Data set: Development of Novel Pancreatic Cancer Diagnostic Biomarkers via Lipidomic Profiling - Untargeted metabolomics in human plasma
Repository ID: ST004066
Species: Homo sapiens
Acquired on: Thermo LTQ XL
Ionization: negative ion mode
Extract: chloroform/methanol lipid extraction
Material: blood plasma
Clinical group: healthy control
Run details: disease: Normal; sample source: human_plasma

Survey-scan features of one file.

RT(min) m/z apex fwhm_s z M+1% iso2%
4.91 187.1 7.8e4 11 - - -
4.91 229.2 6.8e4 5 - - -
4.91 257.2 5.2e4 3 - - -
4.91 215.2 5.1e4 2 - - -
4.96 387.3 4.2e5 5 1 22 -
4.97 377.3 1.2e6 5 1 22 -
4.97 379.3 3.8e5 5 1 22 -
4.97 404.3 2.2e5 5 - - -
5.00 564.3 6.1e5 5 1 33 -
5.01 346.2 6.0e5 5 1 19 -
5.01 103.0 9.8e4 13 - - -
5.05 215.2 5.7e4 13 - - -
5.05 465.3 5.3e4 9 - - -
5.12 173.1 1.6e5 22 - - -
5.13 229.2 6.8e4 15 - - -
5.14 187.1 9.6e4 12 - - -
5.14 145.1 6.1e4 13 - - -
5.14 159.1 6.0e4 12 - - -
5.15 201.1 7.3e4 21 - - -
5.15 257.2 5.3e4 16 - - -
5.15 658.5 4.9e4 2 - - -
5.20 250.1 4.8e4 11 - - -
5.26 327.3 5.9e4 20 - - -
5.29 283.3 4.9e5 5 1 20 -
5.29 329.3 1.1e5 5 - - -
5.29 319.2 8.0e4 2 - - -
5.30 367.2 1.8e5 8 - - -
5.30 397.4 1.3e5 10 - - -
5.30 370.3 7.4e4 5 - - -
5.30 381.3 5.6e4 6 - - -
5.31 383.4 1.4e5 12 - - -
5.31 411.4 9.9e4 10 - - -
5.31 299.3 6.8e4 22 - - -
5.31 313.3 5.5e4 17 - - -
5.31 425.4 5.1e4 4 - - -
5.32 353.3 1.6e5 5 - - -
5.34 117.0 7.9e4 13 - - -
5.35 173.1 7.3e4 5 - - -
5.35 271.2 6.1e4 8 - - -
5.35 243.2 6.0e4 10 - - -
5.35 257.2 5.9e4 9 - - -
5.35 229.2 5.7e4 5 - - -
5.35 243.2 5.6e4 30 - - -
5.35 293.2 5.6e4 22 - - -
5.35 285.2 5.4e4 25 - - -
5.38 165.0 6.2e4 16 - - -
5.39 173.1 7.6e4 8 - - -
5.39 62.0 7.3e4 10 - - -
5.44 885.5 1.8e5 11 1 48 -
5.44 405.3 9.1e4 7 - - -
5.44 139.0 9.1e4 16 - - -
5.44 433.3 6.4e4 8 - - -
5.44 391.3 4.7e4 7 - - -
5.44 461.4 3.9e4 3 - - -
5.45 419.3 5.6e4 7 - - -
5.45 447.4 5.2e4 6 - - -
5.45 344.0 4.0e4 16 - - -
5.49 213.0 7.6e4 115 - - -
5.50 91.0 1.1e5 3 - - -
5.50 861.5 5.2e4 12 - - -
5.50 115.1 4.5e4 11 - - -
5.57 193.0 3.2e4 7 - - -
5.58 173.1 9.0e4 9 - - -
5.58 169.0 4.9e4 107 - - -
5.64 249.0 2.8e4 5 - - -
5.69 173.1 1.0e5 5 - - -
5.73 271.2 4.3e4 30 - - -
5.74 229.2 6.1e4 39 - - -
5.74 243.2 4.5e4 27 - - -
5.74 293.2 4.5e4 29 - - -
5.74 285.2 3.9e4 25 - - -
5.74 299.3 3.4e4 24 - - -
5.74 344.0 2.6e4 6 - - -
5.75 355.3 3.5e4 4 - - -
5.76 425.4 3.3e4 12 - - -
5.79 381.3 2.9e4 2 - - -
5.81 145.1 5.4e4 59 - - -
5.82 113.0 5.2e5 34 - - -
5.82 173.1 1.4e5 25 - - -
5.82 187.1 7.7e4 36 - - -
5.82 201.1 6.8e4 25 - - -
5.82 215.2 4.6e4 35 - - -
5.82 130.0 3.6e4 9 - - -
5.82 138.0 3.4e4 4 - - -
5.87 249.0 5.3e4 13 - - -
5.87 159.1 4.9e4 59 - - -
5.93 181.0 7.1e4 26 - - -
5.93 103.0 4.4e4 15 - - -
5.95 729.6 4.9e4 6 - - -
6.02 719.5 3.0e5 7 1 40 10
6.07 653.6 8.4e4 7 1 39 -
6.07 643.6 3.1e4 3 - - -
6.07 293.2 1.9e4 5 - - -
6.14 745.5 2.2e5 7 1 46 12
6.20 554.5 3.7e4 4 - - -
6.21 187.1 4.6e4 6 - - -
6.26 285.2 1.9e4 7 - - -
6.27 249.0 3.8e4 12 - - -
6.27 157.0 2.5e4 14 - - -
6.27 293.2 2.3e4 15 - - -
6.28 187.1 5.3e4 9 - - -
6.28 131.1 2.9e4 42 - - -
6.28 271.2 2.2e4 18 - - -
6.30 103.0 2.6e4 7 - - -
6.30 130.0 2.3e4 5 - - -
6.30 344.0 2.0e4 8 - - -
6.34 580.5 2.4e4 3 - - -
6.36 733.5 1.2e5 7 1 42 -
6.37 774.5 2.4e4 5 - - -
6.42 187.1 4.7e4 6 - - -
6.42 138.0 3.4e4 35 - - -
6.42 219.0 2.7e4 19 - - -
6.42 239.1 2.5e4 20 - - -
6.50 250.1 1.0e5 25 1 14 -
6.50 825.5 6.8e4 10 1 25 -
6.50 155.0 4.9e4 41 - - -
6.54 824.5 1.4e5 10 - - -
6.54 103.0 4.3e4 11 - - -
6.54 129.0 3.9e4 12 - - -
6.62 163.0 1.1e4 16 - - -
6.63 800.5 3.2e4 5 - - -
6.63 850.6 1.7e4 5 - - -
6.68 145.7 8.9e3 6 - - -
6.70 747.6 2.5e5 9 1 42 10
6.70 737.5 1.4e4 6 - - -
6.82 850.6 7.2e4 9 1 47 15
6.87 243.2 1.0e4 3 - - -
6.89 773.6 1.7e4 5 - - -
6.91 776.5 1.1e4 3 - - -
6.92 215.2 1.1e4 17 - - -
6.95 582.5 2.5e4 7 - - -
6.97 826.6 8.9e4 7 1 51 12
6.99 111.0 1.5e4 28 - - -
7.15 129.0 3.3e4 32 - - -
7.17 802.6 1.0e5 14 1 47 -
7.21 746.5 1.9e4 7 - - -
7.25 187.1 2.4e4 32 - - -
7.25 215.2 1.4e4 18 - - -
7.26 829.6 1.7e4 7 - - -
7.27 103.0 4.1e4 32 - - -
7.31 852.6 4.7e4 12 1 52 -
7.38 772.5 5.3e4 7 1 56 -
7.40 722.5 2.3e5 6 1 44 10
7.40 764.5 3.5e4 4 - - -
7.41 495.3 4.3e4 11 - - -
7.41 469.3 4.1e4 9 - - -
7.48 113.0 1.8e6 6 1 2 -
7.48 748.5 2.0e5 7 1 46 -
7.48 91.0 6.9e4 5 - - -
7.48 130.0 5.5e4 4 - - -
7.48 127.0 5.1e4 9 - - -
7.48 141.0 5.1e4 11 - - -
7.48 395.4 4.6e4 10 - - -
7.48 423.4 4.2e4 11 - - -
7.48 409.4 3.9e4 10 - - -
7.48 828.6 3.8e4 13 - - -
7.49 381.4 5.4e4 11 - - -
7.49 698.5 4.2e4 4 - - -
7.49 139.0 3.4e4 5 - - -
7.49 243.2 3.4e4 13 - - -
7.49 271.2 3.3e4 14 - - -
7.49 299.3 3.3e4 13 - - -
7.49 285.2 3.3e4 12 - - -
7.50 201.1 3.6e4 13 - - -
7.50 437.4 3.2e4 9 - - -
7.51 155.0 6.1e4 278 - - -
7.51 187.1 4.4e4 3 - - -
7.51 229.2 4.4e4 12 - - -
7.51 157.0 3.5e4 4 - - -
7.51 257.2 3.1e4 14 - - -
7.52 293.2 3.1e4 5 - - -
7.55 786.6 2.9e4 4 - - -
7.57 812.6 2.3e4 5 - - -
7.59 816.6 1.8e4 4 - - -
7.64 775.6 8.6e4 7 1 46 -
7.69 778.6 2.5e4 6 - - -
7.71 878.6 3.0e4 8 1 54 -
7.76 748.5 1.4e4 6 - - -
7.81 804.6 9.7e4 12 1 51 13
7.97 854.6 7.8e4 8 1 47 -
7.99 103.0 6.0e4 27 - - -
7.99 129.0 5.0e4 47 - - -
8.04 250.1 9.5e4 113 1 15 -
8.08 830.6 1.1e5 19 - - -
8.08 111.0 2.2e4 30 - - -
8.15 831.6 5.4e4 19 1 29 -
8.25 774.5 1.9e4 5 - - -
8.31 219.0 1.9e4 12 - - -
8.32 271.2 1.5e4 6 - - -
8.33 117.1 1.8e4 11 - - -
8.37 157.0 2.0e4 6 - - -
8.37 249.0 1.9e4 6 - - -
8.37 257.2 1.7e4 17 - - -
8.42 750.5 2.9e4 8 - - -
8.48 239.1 2.0e4 101 - - -
8.54 111.0 2.0e4 10 - - -
8.55 856.6 6.3e4 14 1 53 -
8.60 117.1 1.8e4 7 - - -
8.69 293.2 1.7e4 5 - - -
8.70 181.0 5.9e4 12 - - -
8.70 249.0 4.2e4 11 - - -
8.70 215.2 2.5e4 37 - - -
8.70 243.2 2.3e4 34 - - -
8.70 175.0 1.9e4 7 - - -
8.71 103.0 3.1e4 14 - - -
8.71 138.0 3.0e4 126 - - -
8.71 130.0 2.5e4 8 - - -
8.71 219.0 2.4e4 17 - - -
8.71 157.0 2.4e4 14 - - -
8.71 257.2 1.9e4 16 - - -
8.72 113.0 4.9e5 18 - - -
8.77 159.0 3.5e4 72 - - -
8.83 803.6 1.0e5 11 1 47 -
8.92 829.6 4.9e4 22 1 48 -
8.93 111.0 2.2e4 31 - - -
8.93 219.0 1.4e4 3 - - -
9.04 832.6 5.6e4 16 1 50 -
9.05 129.0 2.8e4 30 - - -
9.05 103.0 1.8e4 4 - - -
9.12 855.7 5.8e4 15 1 51 -
9.21 638.6 2.5e4 7 - - -
9.21 139.0 1.5e4 7 - - -
9.28 219.0 1.9e4 9 - - -
9.33 175.0 2.3e4 20 - - -
9.38 187.1 5.4e4 31 - - -
9.38 145.1 4.6e4 70 - - -
9.38 201.1 4.5e4 61 - - -
9.38 215.2 3.2e4 61 - - -
9.38 243.2 3.0e4 62 - - -
9.38 257.2 2.7e4 59 - - -
9.38 316.9 2.5e4 9 - - -
9.38 139.0 2.2e4 19 - - -
9.39 173.1 1.0e5 63 - - -
9.40 293.2 2.3e4 15 - - -
9.46 131.1 2.8e4 66 - - -
9.56 239.1 1.6e4 6 - - -
9.57 817.6 4.3e4 14 1 53 -
9.71 139.0 2.0e4 7 - - -
9.80 187.1 4.7e4 4 - - -
9.80 843.7 3.9e4 15 - - -
9.88 844.7 1.9e4 7 - - -
9.92 187.1 5.0e4 10 - - -
10.03 113.0 8.6e5 39 - - -
10.03 181.0 1.3e5 36 - - -
10.03 159.1 4.2e4 51 - - -
10.03 175.0 3.7e4 29 - - -
10.03 139.0 2.8e4 21 - - -
10.03 293.2 2.7e4 36 - - -
10.04 105.0 3.1e4 13 - - -
10.10 249.0 1.3e5 32 - - -
10.10 103.0 9.3e4 17 - - -
10.10 130.0 8.5e4 20 - - -
10.10 316.9 4.7e4 19 - - -
10.10 157.0 4.0e4 59 - - -
10.10 238.9 3.2e4 14 - - -
10.14 229.2 3.7e4 62 - - -
10.29 831.7 7.0e4 16 1 56 -
10.33 111.0 2.2e4 14 - - -
10.37 858.7 4.7e4 20 - - -
10.37 163.0 1.1e4 6 - - -
10.40 859.7 1.4e4 10 - - -
10.41 857.7 8.7e4 19 - - -
10.55 219.0 1.4e4 6 - - -
10.58 257.2 1.8e4 4 - - -
10.77 215.2 2.3e4 17 - - -
10.81 666.6 6.2e4 12 1 48 -
10.84 692.6 5.3e4 13 1 41 -
10.92 91.0 4.0e4 14 - - -
10.92 139.0 2.3e4 25 - - -
11.00 105.0 3.3e4 31 - - -
11.00 215.2 2.6e4 54 - - -
11.00 243.1 2.5e4 17 - - -
11.06 257.2 2.6e4 27 - - -
11.12 238.9 3.3e4 25 - - -
11.12 227.0 2.1e4 17 - - -
11.23 692.6 2.5e4 6 - - -
11.26 91.0 3.4e4 16 - - -
11.28 293.2 2.0e4 9 - - -
11.31 131.1 2.4e4 21 - - -
11.33 845.7 5.3e4 15 1 53 -
11.56 157.0 3.4e4 141 - - -
11.56 139.0 2.4e4 10 - - -
11.80 130.0 1.1e5 48 - - -
11.80 105.0 4.2e4 51 - - -
11.81 249.0 1.6e5 52 - - -
11.81 316.9 6.8e4 48 - - -
11.81 227.0 3.7e4 51 - - -
11.81 170.9 3.1e4 38 - - -
11.81 306.9 2.5e4 8 - - -
11.83 670.6 3.3e4 8 - - -
11.84 238.9 5.0e4 46 - - -
11.84 680.6 5.0e4 11 - - -
11.97 103.0 1.1e5 46 - - -
12.19 243.0 3.7e4 76 - - -
12.19 139.0 3.0e4 29 - - -
12.40 859.7 6.5e4 16 1 53 -
12.40 131.1 2.3e4 12 - - -
12.41 91.0 3.8e4 13 - - -
12.51 138.0 2.5e4 23 - - -
12.52 159.1 3.5e4 27 - - -
12.61 229.2 3.5e4 140 - - -
12.61 257.2 2.6e4 28 - - -
12.62 201.1 3.9e4 146 - - -
12.66 187.1 4.7e4 95 - - -
12.67 215.2 3.0e4 47 - - -
12.67 243.2 2.7e4 14 - - -
12.76 139.0 2.7e4 7 - - -
12.95 694.6 7.2e4 16 1 45 -
12.95 684.6 6.2e4 17 - - -
12.95 306.9 2.7e4 24 - - -
12.95 711.6 2.5e4 6 - - -
13.29 159.1 2.9e4 6 - - -
13.29 157.0 2.5e4 58 - - -
13.32 229.2 2.4e4 34 - - -
13.44 159.1 2.7e4 17 - - -
13.85 138.0 2.5e4 8 - - -
14.02 229.2 2.7e4 18 - - -
14.22 62.0 3.1e4 7 - - -
14.25 119.9 3.3e4 40 - - -
14.36 229.2 3.0e4 13 - - -
14.43 384.9 2.5e4 6 - - -
14.51 147.0 4.6e4 71 - - -
14.51 145.1 3.5e4 129 - - -
14.51 201.1 3.2e4 121 - - -
14.51 119.9 3.2e4 18 - - -
14.89 130.9 3.3e4 8 - - -
14.89 119.9 3.3e4 28 - - -
14.89 139.0 3.1e4 52 - - -
14.92 229.2 2.6e4 4 - - -
15.15 310.9 1.5e4 13 - - -
15.32 240.9 1.4e4 7 - - -
15.56 119.9 3.5e4 46 - - -
15.58 201.1 2.6e4 8 - - -
15.97 229.2 2.5e4 7 - - -
16.19 201.1 3.0e4 60 - - -
16.24 130.9 2.9e4 43 - - -
16.26 145.1 3.0e4 74 - - -
16.32 384.9 3.0e4 12 - - -
16.46 250.1 5.0e4 94 - - -
16.62 229.2 2.4e4 13 - - -
16.89 201.1 2.6e4 8 - - -
17.00 139.0 4.3e4 36 - - -
17.09 147.0 1.6e5 24 - - -
17.09 119.9 8.2e4 25 - - -
17.09 228.9 2.9e4 6 - - -
17.22 62.0 5.1e4 24 - - -
17.35 238.9 1.1e5 37 - - -
17.35 306.9 6.8e4 23 - - -
17.36 384.9 6.2e4 10 - - -
17.36 170.9 6.0e4 45 - - -
17.37 105.0 7.8e4 36 - - -
17.40 249.0 3.8e5 13 - - -
17.40 316.9 1.7e5 13 - - -
17.42 362.9 9.5e4 9 - - -
17.42 378.9 6.7e4 7 - - -
17.43 295.0 1.4e5 13 - - -
17.50 159.0 6.6e5 8 1 14 15
17.50 227.0 3.5e5 12 - - -
17.50 288.9 2.6e5 5 - - -
17.50 148.9 1.5e5 8 - - -
17.50 273.0 1.4e5 5 - - -
17.50 216.9 9.5e4 11 - - -
17.51 304.9 1.3e5 6 - - -
17.53 191.9 9.7e4 23 - - -
17.57 166.9 6.3e4 10 - - -
17.59 300.9 5.9e4 6 - - -
17.63 91.0 6.2e5 4 - - -
17.63 147.0 2.5e5 38 - - -
17.63 232.9 1.3e5 56 - - -
17.63 344.0 9.4e4 24 - - -
17.72 119.9 1.3e5 50 - - -
17.72 97.0 7.1e4 3 - - -
17.73 62.0 9.1e4 4 - - -
17.79 316.9 5.4e4 6 - - -
17.94 205.0 6.1e4 24 - - -
18.07 169.0 7.3e4 29 - - -
18.10 205.0 6.4e4 4 - - -
18.14 91.0 8.1e5 3 - - -
18.26 173.1 6.1e4 8 - - -
18.35 91.0 6.7e5 7 - - -
18.45 173.1 5.9e4 15 - - -
18.51 89.0 8.2e4 7 - - -
18.54 91.0 1.3e6 9 - - -
18.70 91.0 7.0e5 4 - - -
18.88 173.1 6.5e4 7 - - -
18.88 205.0 6.2e4 4 - - -
18.95 91.0 2.2e6 3 - - -
19.05 91.0 1.2e6 3 - - -
19.16 91.0 7.5e5 5 - - -
19.17 205.0 6.1e4 7 - - -
19.47 91.0 1.4e6 2 - - -
19.65 91.0 6.8e5 3 - - -
19.66 205.0 6.5e4 11 - - -
19.85 91.0 1.2e6 4 - - -
19.87 157.0 6.6e4 4 - - -
